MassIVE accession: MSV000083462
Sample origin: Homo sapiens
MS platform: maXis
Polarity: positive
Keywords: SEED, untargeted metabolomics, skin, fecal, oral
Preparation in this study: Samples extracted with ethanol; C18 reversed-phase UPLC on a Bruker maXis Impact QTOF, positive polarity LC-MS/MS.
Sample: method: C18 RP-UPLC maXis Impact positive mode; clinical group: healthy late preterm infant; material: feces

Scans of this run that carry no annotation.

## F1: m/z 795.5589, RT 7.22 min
# ProductMz abundance
133.0881 1
177.1147 1
793.4603 1
793.5439 2
795.5591 100

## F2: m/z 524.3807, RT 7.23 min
# ProductMz abundance
89.0623 12
104.1094 24
133.0881 15
177.1158 9
184.0764 100
327.2066 7
341.3115 12
509.4158 7
521.4085 6
524.3807 24

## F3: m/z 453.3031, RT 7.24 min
# ProductMz abundance
89.0625 14
133.0884 10
177.1168 5
251.0607 5
277.0999 7
428.2805 5
450.2937 40
450.7943 37
451.2958 11
453.3019 100

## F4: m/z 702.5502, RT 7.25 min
# ProductMz abundance
85.1038 12
89.0617 44
133.0881 100
177.1149 47
221.1418 12
315.2937 8
503.3153 7
685.5230 24
686.5255 9
702.5482 38

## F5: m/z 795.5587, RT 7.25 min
# ProductMz abundance
89.0619 1
133.0888 1
792.6007 1
793.5426 1
795.5582 100

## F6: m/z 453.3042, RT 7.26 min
# ProductMz abundance
89.0614 11
102.0710 7
133.0884 20
177.1133 9
277.0982 6
433.3401 5
450.2939 50
450.7963 36
451.2986 16
453.3016 100

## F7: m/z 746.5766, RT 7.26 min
# ProductMz abundance
89.0622 45
113.1345 10
127.1496 10
133.0879 100
177.1149 64
221.1407 18
315.2944 11
729.5485 27
730.5515 13
746.5756 67

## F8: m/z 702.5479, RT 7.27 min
# ProductMz abundance
85.1036 12
89.0618 49
117.0922 12
133.0882 100
134.0914 9
177.1148 58
221.1418 16
315.2956 9
685.5217 25
702.5495 49

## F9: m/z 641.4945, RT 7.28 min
# ProductMz abundance
71.0877 8
85.1035 14
89.0616 54
111.1185 6
133.0882 100
134.0899 6
177.1149 46
221.1416 8
639.4157 28
639.9002 9

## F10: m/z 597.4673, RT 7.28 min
# ProductMz abundance
85.1039 13
89.0617 66
133.0881 100
149.0617 13
163.0781 11
177.1145 48
233.0800 14
381.1004 18
479.1758 13
595.3846 32

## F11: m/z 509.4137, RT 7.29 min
# ProductMz abundance
71.0872 14
85.1032 23
87.0463 8
89.0619 80
97.1035 9
133.0878 100
134.0903 7
177.1147 31
327.2100 16
507.3376 100

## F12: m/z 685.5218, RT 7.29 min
# ProductMz abundance
85.1029 7
89.0617 64
113.1348 9
117.0933 11
131.0735 7
133.0880 100
134.0925 9
177.1151 43
221.1417 12
683.4434 15

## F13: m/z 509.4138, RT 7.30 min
# ProductMz abundance
71.0888 14
85.1032 27
89.0620 83
104.1092 16
133.0879 100
177.1152 58
184.0756 15
327.2084 11
333.1935 10
507.3377 79

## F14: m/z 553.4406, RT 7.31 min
# ProductMz abundance
71.0885 11
85.1029 14
89.0613 64
104.1092 8
133.0883 100
134.0920 9
177.1148 47
184.0762 33
550.3953 10
551.3633 26

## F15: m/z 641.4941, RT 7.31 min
# ProductMz abundance
71.0876 7
85.1037 13
87.0473 7
89.0620 62
127.1498 7
133.0878 100
134.0909 10
177.1143 44
221.1405 9
639.4144 15

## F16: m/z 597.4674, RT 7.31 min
# ProductMz abundance
85.1033 13
87.0461 6
89.0618 52
113.1345 6
133.0882 100
134.0909 6
177.1144 39
221.1418 6
415.2609 8
595.3860 12

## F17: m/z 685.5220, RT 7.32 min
# ProductMz abundance
85.1030 15
89.0622 60
113.1339 8
117.0925 9
133.0879 100
177.1155 44
221.1418 12
355.2900 6
503.3145 7
683.4266 7

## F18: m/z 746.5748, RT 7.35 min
# ProductMz abundance
89.0619 38
127.1498 8
133.0881 100
177.1145 48
183.2133 15
221.1422 13
315.2943 9
729.5499 19
730.5553 9
746.5761 48

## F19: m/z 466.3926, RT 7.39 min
# ProductMz abundance
71.0881 25
85.1035 26
89.0620 99
133.0883 100
177.1145 32
239.1522 10
283.1802 11
289.1680 11
294.3223 10
450.3653 9

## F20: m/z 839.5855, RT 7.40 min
# ProductMz abundance
89.0620 1
133.0875 1
177.1150 1
836.6326 1
839.5858 100

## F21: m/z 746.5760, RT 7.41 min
# ProductMz abundance
89.0618 48
133.0882 100
177.1150 54
183.2140 24
221.1421 18
271.2666 11
315.2953 11
729.5500 24
730.5519 11
746.5759 52

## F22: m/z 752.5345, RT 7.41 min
# ProductMz abundance
751.5319 100
752.3692 1
752.5356 38

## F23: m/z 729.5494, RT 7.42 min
# ProductMz abundance
85.1031 15
89.0618 53
131.0733 9
133.0884 100
134.0922 11
177.1157 56
183.2139 16
221.1416 13
271.2667 11
315.2975 9

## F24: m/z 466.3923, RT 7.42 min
# ProductMz abundance
71.0880 11
85.1037 29
89.0619 100
133.0884 93
134.0931 9
177.1149 33
191.1078 9
195.1277 9
239.1527 10
283.1801 11

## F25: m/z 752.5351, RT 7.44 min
# ProductMz abundance
751.5316 100
752.5355 37

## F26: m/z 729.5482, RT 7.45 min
# ProductMz abundance
85.1041 11
87.0451 7
89.0619 54
113.1333 9
117.0929 8
133.0878 100
134.0912 8
177.1151 46
183.2144 18
221.1416 12

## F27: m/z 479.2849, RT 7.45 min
# ProductMz abundance
89.0621 27
133.0879 36
137.0022 45
177.1143 15
191.0139 12
200.9975 10
219.0086 100
237.0195 11
275.0735 10
283.1784 17

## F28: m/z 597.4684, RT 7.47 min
# ProductMz abundance
71.0890 7
85.1038 14
89.0617 58
133.0878 100
134.0918 7
177.1144 38
183.2129 12
221.1406 6
384.2529 11
415.2573 7

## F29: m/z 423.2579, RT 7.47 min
# ProductMz abundance
134.9862 9
152.9972 39
162.9817 30
163.9850 2
180.9925 100
181.9962 5
199.0032 15
237.0557 5
255.0673 1
311.1302 2

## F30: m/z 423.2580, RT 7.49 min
# ProductMz abundance
134.9863 11
152.9973 47
154.0009 1
162.9818 34
180.9925 100
181.9961 4
199.0033 16
237.0562 4
255.0670 1
311.1307 1

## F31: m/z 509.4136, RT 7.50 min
# ProductMz abundance
71.0884 11
85.1031 18
89.0617 85
133.0879 100
177.1148 30
296.1987 61
296.6985 23
327.2063 12
341.3101 22
507.3171 11

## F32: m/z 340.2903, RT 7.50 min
# ProductMz abundance
105.0355 19
142.1617 14
154.1242 7
163.0777 10
172.1366 8
280.2677 55
281.2715 11
298.2788 100
299.2826 14
340.2907 14

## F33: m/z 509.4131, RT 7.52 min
# ProductMz abundance
71.0884 10
85.1030 22
89.0618 88
133.0884 100
177.1147 34
296.1973 24
296.7003 10
327.2060 10
341.3105 23
507.3177 11

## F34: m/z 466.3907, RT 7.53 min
# ProductMz abundance
71.0878 12
85.1031 28
89.0619 97
133.0878 100
162.9805 9
177.1144 36
180.9925 49
191.1082 10
252.1710 12
283.1799 12

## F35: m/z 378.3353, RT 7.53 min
# ProductMz abundance
71.0882 18
85.1026 33
89.0622 100
105.0726 7
107.0726 10
133.0882 61
159.1187 7
177.1115 14
195.1249 37
230.1557 11

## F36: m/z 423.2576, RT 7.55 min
# ProductMz abundance
89.0621 4
133.0877 3
134.9863 11
152.9971 50
162.9816 36
171.0072 2
180.9924 100
181.9951 4
199.0030 17
237.0559 4

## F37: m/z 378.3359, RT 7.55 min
# ProductMz abundance
71.0878 19
85.1032 37
86.1088 8
89.0619 100
90.0656 9
133.0881 57
151.0988 19
177.1148 8
195.1245 46
230.1595 10

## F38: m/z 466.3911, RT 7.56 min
# ProductMz abundance
71.0882 8
85.1043 19
89.0618 100
133.0882 80
177.1145 21
180.9914 18
183.2107 7
191.1101 10
283.1786 15
399.3318 9

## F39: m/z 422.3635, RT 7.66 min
# ProductMz abundance
85.1032 7
89.0616 49
133.0877 31
134.9851 7
152.9978 45
162.9821 32
180.9917 100
199.0035 13
237.0540 6
239.1524 10

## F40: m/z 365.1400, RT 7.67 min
# ProductMz abundance
163.0760 7
243.1090 11
321.3264 7
335.1928 11
362.7385 12
365.1412 100

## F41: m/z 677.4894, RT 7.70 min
# ProductMz abundance
337.1093 19
338.1113 4
355.2888 1
365.1405 37
366.1439 7
367.1406 1
377.2774 1
675.3815 1
675.4647 2
677.4907 100

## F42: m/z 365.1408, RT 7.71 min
# ProductMz abundance
103.0421 4
105.0369 7
243.1021 8
299.1343 5
317.1805 8
319.1611 4
321.3289 7
335.1947 10
362.7372 5
365.1403 100

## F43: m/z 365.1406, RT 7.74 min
# ProductMz abundance
105.0331 3
163.0757 4
243.1034 5
365.1396 100

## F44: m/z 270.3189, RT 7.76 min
# ProductMz abundance
71.0873 3
85.1028 14
95.0868 3
229.2169 4
270.3182 100

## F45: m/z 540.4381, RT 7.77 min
# ProductMz abundance
102.0931 10
123.1186 16
133.0874 9
177.1133 5
283.2667 32
284.2710 6
340.3258 100
341.3278 25
366.3394 6
540.4340 23

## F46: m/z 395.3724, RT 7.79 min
# ProductMz abundance
81.0724 24
95.0873 30
109.1029 23
131.0873 26
133.1032 50
145.1029 100
147.1190 52
157.1030 23
159.1184 83
395.3723 67

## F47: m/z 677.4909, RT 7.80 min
# ProductMz abundance
133.0876 1
337.1092 16
338.1113 3
365.1402 29
366.1439 7
367.1450 1
631.4028 1
674.4410 1
675.4679 1
677.4909 100

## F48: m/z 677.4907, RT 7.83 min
# ProductMz abundance
163.0768 1
337.1081 21
338.1127 4
365.1409 38
366.1437 7
367.1482 1
631.3987 1
675.4107 1
675.4705 1
677.4899 100

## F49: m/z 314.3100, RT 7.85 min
# ProductMz abundance
105.0351 42
106.0374 2
109.1035 1
149.0616 100
150.0646 11
296.3015 2

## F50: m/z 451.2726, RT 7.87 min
# ProductMz abundance
81.0734 5
89.0621 5
133.0868 8
151.0762 8
205.1603 10
229.1610 6
395.2062 7
435.3278 5
449.3048 5
451.2736 100

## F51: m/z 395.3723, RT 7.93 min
# ProductMz abundance
95.0871 29
131.0872 35
133.1026 44
145.1024 100
147.1186 50
157.1034 30
159.1190 97
161.1339 26
173.1346 31
395.3718 77

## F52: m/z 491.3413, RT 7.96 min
# ProductMz abundance
123.1187 7
211.0954 100
212.0989 10
322.3503 12
326.3087 7
439.1989 17
449.3072 11
488.3705 26
489.3588 17
491.3409 27

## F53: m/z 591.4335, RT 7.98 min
# ProductMz abundance
81.0718 2
157.1030 1
393.3571 2
411.3672 100
412.3708 33
413.3749 4
429.3781 4
430.3839 1
589.4362 16
591.4402 2

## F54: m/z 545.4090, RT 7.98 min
# ProductMz abundance
133.0865 1
149.0638 1
337.1078 3
338.1111 1
389.2600 1
447.3076 1
505.3414 1
543.3323 1
543.3906 2
545.4094 100

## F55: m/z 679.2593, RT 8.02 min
# ProductMz abundance
337.1085 29
338.1089 5
353.2682 2
365.1398 59
366.1432 14
367.1451 2
677.4890 100

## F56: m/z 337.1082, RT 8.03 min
# ProductMz abundance
331.2186 7
335.1877 4
335.3466 39
337.1081 100

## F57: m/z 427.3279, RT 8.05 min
# ProductMz abundance
120.0827 83
135.1179 53
191.1095 25
243.1764 32
311.2943 69
340.2816 100
381.3158 88
382.3190 46
409.3135 26
425.3058 25

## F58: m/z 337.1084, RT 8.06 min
# ProductMz abundance
335.3468 56
337.1068 100

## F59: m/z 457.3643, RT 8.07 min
# ProductMz abundance
149.1344 5
175.1506 4
193.1615 4
215.1446 3
421.3517 33
422.3539 13
437.3444 10
438.3497 4
439.3625 11
455.3524 100

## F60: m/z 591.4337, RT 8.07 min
# ProductMz abundance
393.3564 1
411.3669 75
412.3702 23
413.3716 4
429.3762 4
430.3853 1
588.4139 1
589.4349 100
591.4412 7

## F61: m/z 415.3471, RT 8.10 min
# ProductMz abundance
109.1030 9
123.1185 7
131.0858 6
133.1031 6
135.1191 5
151.0775 6
159.1184 12
395.3686 5
413.3279 100
413.3853 7

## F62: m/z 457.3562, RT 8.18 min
# ProductMz abundance
109.1012 2
135.1181 2
395.3742 2
418.3509 2
421.3583 2
422.3545 2
437.3414 2
439.3307 2
455.3410 40
457.3555 100

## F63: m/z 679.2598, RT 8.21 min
# ProductMz abundance
138.0963 1
243.1015 2
337.1073 53
338.1104 9
339.1110 2
350.3088 3
365.1397 100
366.1420 24
367.1470 3
677.4638 4

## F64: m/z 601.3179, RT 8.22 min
# ProductMz abundance
179.0697 11
259.0359 16
315.1002 38
316.1031 5
471.1804 9
499.2493 10
527.2449 14
528.2481 5
545.2540 15
601.3187 100

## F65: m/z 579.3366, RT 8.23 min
# ProductMz abundance
180.9912 50
199.0017 10
219.0067 10
235.0019 37
237.0555 9
244.9870 20
262.9973 100
264.0008 9
319.0609 15
449.1985 8

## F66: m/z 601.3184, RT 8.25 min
# ProductMz abundance
179.0695 13
259.0370 15
315.1004 39
316.1039 5
471.1823 9
499.2495 10
527.2446 16
528.2490 5
545.2556 16
601.3188 100

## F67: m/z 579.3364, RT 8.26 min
# ProductMz abundance
162.9803 8
180.9915 49
199.0018 10
219.0083 9
235.0022 37
237.0545 10
244.9866 19
262.9976 100
264.0012 10
319.0606 15

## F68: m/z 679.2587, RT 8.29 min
# ProductMz abundance
337.1075 49
338.1104 11
365.1397 100
366.1450 19
393.0890 5
525.1879 7
581.2481 25
582.2539 8
637.3134 18
638.3149 8

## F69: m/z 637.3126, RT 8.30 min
# ProductMz abundance
147.1186 9
337.0273 30
393.0912 44
394.0952 8
469.1239 6
525.1857 37
526.1868 8
581.2495 100
582.2526 37
637.3138 38

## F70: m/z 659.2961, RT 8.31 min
# ProductMz abundance
123.1154 3
337.1066 3
345.2150 3
363.2320 3
365.1371 2
639.3254 2
656.3904 2
656.4557 3
657.4626 28
659.2961 100

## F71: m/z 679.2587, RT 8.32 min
# ProductMz abundance
337.1079 54
338.1097 8
365.1394 100
366.1441 26
393.0897 5
581.2474 16
582.2487 6
637.3107 10
638.3142 6
677.4517 5

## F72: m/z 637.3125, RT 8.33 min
# ProductMz abundance
147.1176 10
337.0265 28
393.0898 36
394.0927 8
525.1847 40
526.1883 8
581.2474 100
582.2526 31
583.2523 8
637.3121 33

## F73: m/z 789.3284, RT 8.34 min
# ProductMz abundance
147.0479 2
184.0754 6
337.1070 2
355.0736 2
356.0744 5
357.0722 8
358.0706 2
475.3216 2
787.5278 1
789.3288 100

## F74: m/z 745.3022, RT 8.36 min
# ProductMz abundance
145.0684 1
147.0468 1
184.0748 1
355.0719 2
356.0714 4
357.0710 7
358.0710 3
359.0735 1
375.0850 1
745.3006 100

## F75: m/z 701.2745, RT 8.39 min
# ProductMz abundance
147.0499 1
287.0134 1
337.1101 1
356.0725 1
357.0711 4
358.0734 1
659.2930 1
699.4182 1
699.4737 1
701.2739 100

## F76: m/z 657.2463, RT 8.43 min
# ProductMz abundance
337.1091 4
338.1117 2
339.1106 1
339.2902 3
340.2943 1
356.0742 2
357.0723 3
654.4492 2
655.4538 6
657.2468 100

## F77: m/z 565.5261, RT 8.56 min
# ProductMz abundance
207.1371 18
247.1703 17
247.2453 10
265.2552 10
282.2820 7
309.2817 21
339.2522 100
340.2584 17
368.3565 8
563.4321 38

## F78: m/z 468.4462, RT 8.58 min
# ProductMz abundance
95.0872 9
102.0916 15
311.2972 69
312.2991 24
328.3221 20
368.3577 100
369.3579 32
465.3373 10
466.5378 10
468.4474 89

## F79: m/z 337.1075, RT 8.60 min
# ProductMz abundance
335.1867 4
335.3438 37
337.1076 100

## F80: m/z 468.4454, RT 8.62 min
# ProductMz abundance
102.0940 9
311.2967 41
312.3018 6
328.3247 22
329.3268 6
368.3570 100
369.3595 27
465.3352 11
466.5387 17
468.4471 72

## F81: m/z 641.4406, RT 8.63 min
# ProductMz abundance
117.0897 3
149.0621 2
227.1308 2
233.1764 2
283.2663 2
505.3397 3
638.4255 3
639.4015 2
639.4527 3
641.4415 100

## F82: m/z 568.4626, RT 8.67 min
# ProductMz abundance
102.0919 7
123.1176 16
311.2972 28
312.2973 5
328.3266 4
368.3555 100
369.3603 30
370.3650 4
394.3722 7
568.4630 37

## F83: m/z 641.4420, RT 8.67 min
# ProductMz abundance
97.1047 4
133.0873 3
157.1058 4
283.2654 5
305.1603 6
337.1065 6
638.5103 4
639.3856 4
639.4489 8
641.4438 100

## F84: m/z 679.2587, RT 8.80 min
# ProductMz abundance
243.0988 1
337.1065 45
338.1104 10
339.1204 1
365.1391 100
366.0641 1
366.1425 21
367.1471 3
637.3112 1
677.4412 1

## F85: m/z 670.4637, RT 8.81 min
# ProductMz abundance
117.0931 5
175.1351 3
186.1253 2
313.1948 2
447.2951 2
505.3392 2
667.4407 2
667.5231 9
668.5273 4
670.4644 100

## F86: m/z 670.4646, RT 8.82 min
# ProductMz abundance
117.0913 3
389.2536 2
407.2064 2
447.3001 2
505.3373 2
563.3810 2
667.4401 2
667.5175 6
668.5035 2
670.4628 100

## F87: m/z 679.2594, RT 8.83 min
# ProductMz abundance
337.1073 47
338.1129 10
339.1136 1
365.1391 100
366.1434 25
367.1389 2
637.3135 1
676.4474 2
677.4440 2

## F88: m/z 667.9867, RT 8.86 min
# ProductMz abundance
115.0780 34
117.0904 89
175.1353 48
186.1241 32
337.1081 41
389.2570 35
447.2956 46
505.3391 37
621.4234 45
665.5007 100

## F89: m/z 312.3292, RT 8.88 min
# ProductMz abundance
71.0524 1
88.0765 14
89.0807 1
105.0347 13
149.0610 29
150.0645 1
310.3154 2
312.3284 100

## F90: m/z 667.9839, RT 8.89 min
# ProductMz abundance
115.0762 34
117.0901 28
157.1061 17
283.2674 23
387.2330 20
447.2950 16
459.3248 18
563.3810 24
664.4725 21
665.5007 100

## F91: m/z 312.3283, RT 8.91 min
# ProductMz abundance
88.0779 10
105.0344 28
106.0368 4
116.9729 3
149.0606 68
310.3170 6
312.3283 100

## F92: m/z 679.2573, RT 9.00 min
# ProductMz abundance
87.0452 4
115.0762 3
117.0925 6
157.1228 3
175.1328 5
337.1075 48
338.1099 8
365.1393 100
366.1433 21
367.3269 4

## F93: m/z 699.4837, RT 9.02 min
# ProductMz abundance
117.0925 7
175.1348 3
184.0760 2
389.2547 4
447.2947 5
505.3396 3
563.3798 3
697.4660 3
697.5342 2
699.4841 100

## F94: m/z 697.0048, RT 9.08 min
# ProductMz abundance
115.0763 55
117.0919 100
233.1765 53
389.2523 63
447.2954 80
505.3352 79
563.3765 68
693.4631 77
694.4700 70
695.4675 59

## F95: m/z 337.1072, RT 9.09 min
# ProductMz abundance
298.3105 32
335.1890 4
335.3051 4
335.3401 3
337.1071 100

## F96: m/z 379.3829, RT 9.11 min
# ProductMz abundance
70.0658 22
112.0870 6
176.9699 10
178.9658 7
377.3922 100

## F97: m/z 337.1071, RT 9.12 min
# ProductMz abundance
298.3145 16
335.1906 5
337.1069 100

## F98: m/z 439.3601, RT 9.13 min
# ProductMz abundance
95.0858 6
107.0860 6
135.1166 12
149.0944 6
149.1357 7
233.1543 7
233.1906 8
421.3464 7
437.3465 9
439.3598 100

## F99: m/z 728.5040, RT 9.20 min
# ProductMz abundance
117.0919 4
175.1341 4
505.3411 4
563.3788 4
725.5061 31
725.8389 34
726.1737 23
726.5089 12
726.8401 4
728.5065 100

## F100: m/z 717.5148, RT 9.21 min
# ProductMz abundance
117.0923 100
175.1329 62
184.0742 63
389.2527 75
438.2934 39
447.2966 81
505.3374 67
563.3822 72
621.4269 47
679.4631 42
